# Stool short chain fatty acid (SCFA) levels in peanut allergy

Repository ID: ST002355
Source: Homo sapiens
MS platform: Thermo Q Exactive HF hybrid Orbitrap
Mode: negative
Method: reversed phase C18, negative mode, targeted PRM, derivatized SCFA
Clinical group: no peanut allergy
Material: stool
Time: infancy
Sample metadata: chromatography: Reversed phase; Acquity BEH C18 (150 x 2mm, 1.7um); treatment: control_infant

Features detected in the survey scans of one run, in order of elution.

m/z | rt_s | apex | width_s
379.004 | 647 | 9.4e3 | 4
265.951 | 647 | 9.0e3 | 8
286.976 | 647 | 8.9e3 | 4
282.981 | 647 | 1.1e4 | 4
260.004 | 647 | 1.0e4 | 5
289.008 | 647 | 7.9e3 | 2
248.996 | 647 | 1.0e4 | 16
369.121 | 647 | 1.1e4 | 1
361.050 | 647 | 9.1e3 | 8
457.032 | 647 | 9.0e3 | 5
264.935 | 647 | 8.1e3 | 2
483.333 | 648 | 2.9e4 | 3
229.874 | 648 | 8.4e3 | 4
366.984 | 648 | 8.3e3 | 2
352.988 | 648 | 8.1e3 | 5
479.015 | 648 | 8.9e3 | 3
345.038 | 648 | 8.5e3 | 2
199.899 | 648 | 7.8e3 | 2
281.022 | 648 | 7.6e3 | 2
461.025 | 648 | 7.4e3 | 3
256.890 | 649 | 1.2e4 | 3
306.999 | 649 | 1.1e4 | 12
172.829 | 649 | 1.1e4 | 3
277.877 | 649 | 9.7e3 | 8
237.015 | 649 | 9.4e3 | 4
212.997 | 649 | 9.3e3 | 1
343.080 | 649 | 8.7e3 | 1
365.061 | 649 | 1.0e4 | 4
152.996 | 649 | 9.1e3 | 3
396.995 | 649 | 8.9e3 | 3
219.845 | 649 | 7.3e3 | 2
254.892 | 649 | 1.6e4 | 4
319.023 | 649 | 1.0e4 | 3
304.914 | 649 | 9.1e3 | 4
439.021 | 650 | 9.8e3 | 2
499.004 | 650 | 9.6e3 | 3
239.014 | 650 | 9.5e3 | 4
286.976 | 650 | 9.1e3 | 2
443.052 | 650 | 7.8e3 | 2
365.044 | 650 | 1.2e4 | 16
267.144 | 650 | 1.2e4 | 10
399.046 | 650 | 8.3e3 | 5
356.229 | 650 | 1.2e4 | 2
403.234 | 650 | 1.1e4 | 2
245.005 | 650 | 9.8e3 | 8
292.011 | 650 | 9.5e3 | 6
351.124 | 651 | 1.4e4 | 2
262.995 | 651 | 1.2e4 | 8
254.990 | 651 | 9.9e3 | 21
290.987 | 651 | 9.9e3 | 4
447.047 | 651 | 9.4e3 | 3
323.033 | 651 | 8.1e3 | 3
245.001 | 651 | 9.5e3 | 5
317.830 | 651 | 9.3e3 | 2
237.925 | 651 | 8.9e3 | 2
153.868 | 651 | 7.5e3 | 3
324.139 | 651 | 2.2e4 | 3
278.134 | 651 | 2.0e4 | 3
446.906 | 651 | 1.1e4 | 6
459.027 | 651 | 9.6e3 | 5
185.118 | 651 | 9.4e3 | 6
187.018 | 651 | 8.9e3 | 1
223.902 | 651 | 1.0e4 | 14
285.001 | 652 | 1.3e4 | 15
329.234 | 652 | 1.2e4 | 2
216.993 | 652 | 9.4e3 | 6
217.854 | 652 | 8.3e3 | 3
242.875 | 652 | 8.4e3 | 3
368.890 | 652 | 8.4e3 | 2
409.051 | 652 | 7.7e3 | 3
381.035 | 652 | 1.0e4 | 5
327.028 | 652 | 8.7e3 | 2
299.017 | 652 | 8.2e3 | 1
482.205 | 652 | 1.7e4 | 3
191.107 | 652 | 9.5e3 | 2
479.015 | 652 | 8.2e3 | 1
261.016 | 652 | 8.1e3 | 2
432.992 | 652 | 7.9e3 | 4
311.834 | 653 | 9.7e3 | 13
185.027 | 653 | 8.6e3 | 3
394.976 | 653 | 1.3e4 | 6
164.046 | 653 | 8.7e3 | 5
229.901 | 653 | 6.8e3 | 2
356.979 | 653 | 1.0e4 | 4
359.034 | 653 | 9.4e3 | 7
345.038 | 653 | 9.0e3 | 2
164.928 | 653 | 8.9e3 | 2
212.998 | 653 | 1.2e4 | 5
333.136 | 653 | 1.0e4 | 6
258.916 | 653 | 8.7e3 | 6
262.851 | 654 | 1.1e4 | 9
264.935 | 654 | 9.4e3 | 5
166.014 | 654 | 8.2e3 | 3
152.996 | 654 | 7.9e3 | 6
407.035 | 654 | 7.6e3 | 3
361.029 | 654 | 6.5e3 | 2
235.861 | 654 | 1.6e4 | 10
180.923 | 654 | 8.4e3 | 13
403.234 | 654 | 1.6e4 | 3
393.056 | 654 | 7.6e3 | 3
310.977 | 655 | 1.0e4 | 3
286.976 | 655 | 7.2e3 | 4
314.988 | 655 | 2.7e4 | 4
186.998 | 655 | 8.4e3 | 2
199.899 | 655 | 1.0e4 | 7
174.998 | 655 | 8.9e3 | 3
413.042 | 655 | 8.4e3 | 3
339.025 | 655 | 8.3e3 | 6
327.028 | 655 | 7.5e3 | 2
251.015 | 655 | 7.7e3 | 3
198.922 | 655 | 7.4e3 | 2
315.058 | 656 | 9.1e3 | 1
242.989 | 656 | 8.0e3 | 1
297.047 | 656 | 1.1e4 | 1
153.868 | 656 | 7.8e3 | 2
361.064 | 656 | 1.8e4 | 3
377.044 | 656 | 9.9e3 | 3
250.887 | 656 | 9.9e3 | 9
155.873 | 656 | 9.0e3 | 2
352.989 | 656 | 8.6e3 | 2
178.977 | 656 | 6.7e3 | 2
185.027 | 657 | 9.7e3 | 3
248.997 | 657 | 8.6e3 | 4
361.029 | 657 | 8.0e3 | 2
245.001 | 657 | 7.8e3 | 2
459.273 | 657 | 8.6e3 | 1
368.890 | 657 | 8.3e3 | 3
407.035 | 657 | 8.2e3 | 3
295.019 | 657 | 9.5e3 | 3
465.038 | 657 | 7.7e3 | 2
229.901 | 658 | 7.4e3 | 3
283.986 | 659 | 8.0e3 | 1
